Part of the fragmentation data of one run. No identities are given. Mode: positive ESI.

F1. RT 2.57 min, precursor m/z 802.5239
m/e | 459.221 | 477.230 | 520.272 | 741.475 | 802.530
intensity | 36 | 12 | 82 | 36 | 100

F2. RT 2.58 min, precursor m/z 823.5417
m/e | 481.235 | 492.208 | 510.772 | 524.374 | 541.214 | 541.313 | 578.532 | 651.921 | 659.416 | 682.441 | 701.434 | 703.439 | 703.485 | 725.418 | 763.369 | 763.468 | 764.469 | 823.548
intensity | 14 | 11 | 34 | 25 | 34 | 45 | 12 | 16 | 17 | 13 | 17 | 55 | 17 | 17 | 31 | 9 | 13 | 100

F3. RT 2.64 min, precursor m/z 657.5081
m/e | 327.228 | 525.183 | 528.191 | 581.243 | 583.252 | 584.254 | 637.306 | 638.301 | 640.316 | 657.505
intensity | 51 | 4 | 6 | 7 | 12 | 28 | 8 | 5 | 100 | 15

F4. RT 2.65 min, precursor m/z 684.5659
m/e | 353.267 | 354.270
intensity | 100 | 98

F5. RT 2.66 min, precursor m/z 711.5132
m/e | 295.196 | 321.209 | 429.254 | 638.310 | 651.487 | 711.509
intensity | 16 | 7 | 15 | 4 | 100 | 10

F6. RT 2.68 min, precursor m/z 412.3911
m/e | 55.058 | 59.063 | 100.113 | 150.028 | 217.020 | 218.022 | 218.037 | 232.976 | 293.002 | 352.039 | 352.325 | 353.261 | 376.326 | 395.392 | 412.392
intensity | 4 | 63 | 27 | 9 | 52 | 35 | 8 | 12 | 22 | 8 | 11 | 72 | 5 | 5 | 100

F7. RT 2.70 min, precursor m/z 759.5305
m/e | 184.073 | 295.194 | 313.206 | 369.231 | 429.253 | 607.458 | 625.477 | 699.507 | 759.537
intensity | 5 | 25 | 7 | 8 | 100 | 4 | 6 | 42 | 93

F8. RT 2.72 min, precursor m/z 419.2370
m/e | 117.070 | 149.025 | 221.130 | 359.227 | 419.242
intensity | 35 | 5 | 5 | 100 | 24

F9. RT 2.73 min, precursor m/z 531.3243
m/e | 116.969 | 119.093 | 122.073 | 195.038 | 201.044 | 219.060 | 337.295 | 410.294 | 488.281 | 531.326
intensity | 6 | 5 | 31 | 20 | 61 | 6 | 40 | 57 | 16 | 100

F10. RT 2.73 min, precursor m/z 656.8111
m/e | 313.275 | 331.284 | 348.313 | 525.187 | 527.190 | 581.240 | 582.243 | 583.247 | 637.306 | 639.311 | 640.319 | 656.808
intensity | 15 | 19 | 8 | 4 | 9 | 11 | 7 | 46 | 26 | 100 | 11 | 5

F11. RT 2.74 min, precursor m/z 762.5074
m/e | 184.072 | 295.195 | 313.202 | 369.230 | 432.225 | 441.983 | 577.533 | 607.470 | 699.506 | 700.503 | 702.511 | 762.503
intensity | 5 | 21 | 6 | 5 | 81 | 6 | 4 | 4 | 9 | 12 | 4 | 100

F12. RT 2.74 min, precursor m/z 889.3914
m/e | 59.062 | 195.035 | 253.089 | 559.229 | 695.357 | 889.403
intensity | 13 | 33 | 100 | 4 | 27 | 19

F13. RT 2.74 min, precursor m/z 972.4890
m/e | 525.179 | 581.243 | 637.301 | 638.310 | 654.333 | 972.489
intensity | 5 | 12 | 100 | 7 | 21 | 21

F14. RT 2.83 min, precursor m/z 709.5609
m/e | 353.266 | 379.282 | 709.557
intensity | 100 | 81 | 18

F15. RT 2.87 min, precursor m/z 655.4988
m/e | 347.227 | 526.183 | 581.240 | 582.248 | 638.309 | 655.499
intensity | 32 | 6 | 7 | 37 | 100 | 17

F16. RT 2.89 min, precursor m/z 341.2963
m/e | 55.056 | 67.056 | 69.071 | 81.074 | 82.077 | 91.052 | 95.085 | 96.092 | 146.053 | 152.058 | 165.067 | 219.141 | 228.090 | 259.058 | 296.299 | 323.291 | 324.301 | 341.300
intensity | 3 | 5 | 2 | 5 | 4 | 9 | 1 | 1 | 1 | 10 | 7 | 5 | 3 | 4 | 8 | 6 | 8 | 100

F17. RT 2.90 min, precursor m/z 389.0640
m/e | 116.968 | 134.978 | 195.036 | 371.055 | 389.065
intensity | 32 | 5 | 100 | 21 | 5

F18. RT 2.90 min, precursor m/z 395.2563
m/e | 140.987 | 201.043 | 219.053 | 321.211 | 335.227 | 336.187 | 339.205 | 339.231 | 353.228 | 359.269 | 395.260
intensity | 6 | 40 | 8 | 35 | 43 | 2 | 7 | 2 | 2 | 2 | 100

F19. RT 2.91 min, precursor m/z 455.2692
m/e | 321.210 | 335.223 | 339.219 | 395.245 | 455.268
intensity | 100 | 10 | 13 | 22 | 63

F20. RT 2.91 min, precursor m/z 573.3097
m/e | 195.036 | 217.017 | 379.281 | 573.309
intensity | 6 | 100 | 16 | 30

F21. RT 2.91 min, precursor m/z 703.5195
m/e | 184.072 | 195.042 | 321.208 | 339.218 | 347.225 | 347.263 | 365.228 | 379.286 | 395.253 | 643.498 | 701.284 | 703.518
intensity | 6 | 4 | 21 | 4 | 26 | 1 | 4 | 4 | 14 | 2 | 4 | 100

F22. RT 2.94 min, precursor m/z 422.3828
m/e | 89.061 | 151.095 | 251.050 | 315.007 | 319.284 | 321.217 | 363.312 | 381.216 | 405.349 | 405.363
intensity | 10 | 17 | 8 | 4 | 100 | 5 | 12 | 5 | 17 | 4

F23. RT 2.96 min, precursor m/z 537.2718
m/e | 213.004 | 403.215 | 417.227 | 477.251 | 537.273
intensity | 8 | 29 | 6 | 100 | 27

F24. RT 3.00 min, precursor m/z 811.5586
m/e | 321.210 | 339.223 | 395.249 | 455.267 | 659.491 | 751.538 | 811.562
intensity | 37 | 5 | 30 | 97 | 17 | 24 | 100

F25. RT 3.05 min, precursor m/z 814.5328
m/e | 321.210 | 339.221 | 395.246 | 458.243 | 655.495 | 659.497 | 660.496 | 752.542 | 796.535 | 814.532
intensity | 15 | 4 | 10 | 58 | 4 | 4 | 3 | 6 | 5 | 100

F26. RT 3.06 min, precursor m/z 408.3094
m/e | 81.020 | 94.027 | 149.023 | 150.088 | 164.106 | 178.120 | 192.137 | 206.152 | 220.167 | 221.175 | 222.184 | 248.165 | 250.178 | 266.174 | 362.305 | 406.296 | 408.310
intensity | 13 | 6 | 6 | 6 | 6 | 7 | 6 | 11 | 7 | 59 | 4 | 6 | 100 | 32 | 22 | 19 | 69

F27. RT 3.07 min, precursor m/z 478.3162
m/e | 83.087 | 100.112 | 195.035 | 284.335 | 358.266 | 379.213 | 443.339 | 443.363 | 478.319
intensity | 4 | 62 | 10 | 5 | 3 | 3 | 3 | 3 | 100

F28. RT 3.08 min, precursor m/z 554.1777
m/e | 207.031 | 223.064 | 266.999 | 281.051 | 297.085 | 341.020 | 355.070 | 371.102 | 445.116 | 537.151 | 554.179
intensity | 14 | 28 | 21 | 25 | 7 | 4 | 78 | 100 | 4 | 7 | 19

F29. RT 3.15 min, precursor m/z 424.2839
m/e | 133.084 | 149.021 | 153.002 | 195.036 | 222.119 | 237.148 | 239.146 | 249.083 | 266.151 | 297.260 | 315.272 | 323.226 | 341.231 | 364.197 | 379.219 | 407.314 | 407.331 | 407.347
intensity | 8 | 24 | 7 | 12 | 7 | 20 | 27 | 7 | 20 | 10 | 16 | 100 | 21 | 7 | 7 | 11 | 22 | 9

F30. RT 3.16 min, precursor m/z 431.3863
m/e | 116.969 | 173.133 | 195.036 | 228.194 | 237.084 | 244.192 | 311.295 | 312.298 | 373.242 | 431.386
intensity | 16 | 5 | 65 | 7 | 100 | 15 | 10 | 21 | 22 | 84

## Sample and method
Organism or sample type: Homo sapiens
Sample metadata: method: positive mode QTOF; material: cultured liver cells; strain: Huh-7
Data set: Metabolomics Workbench ST000665 - GNPS - Nonalcoholic fatty liver disease (NAFLD) Studies
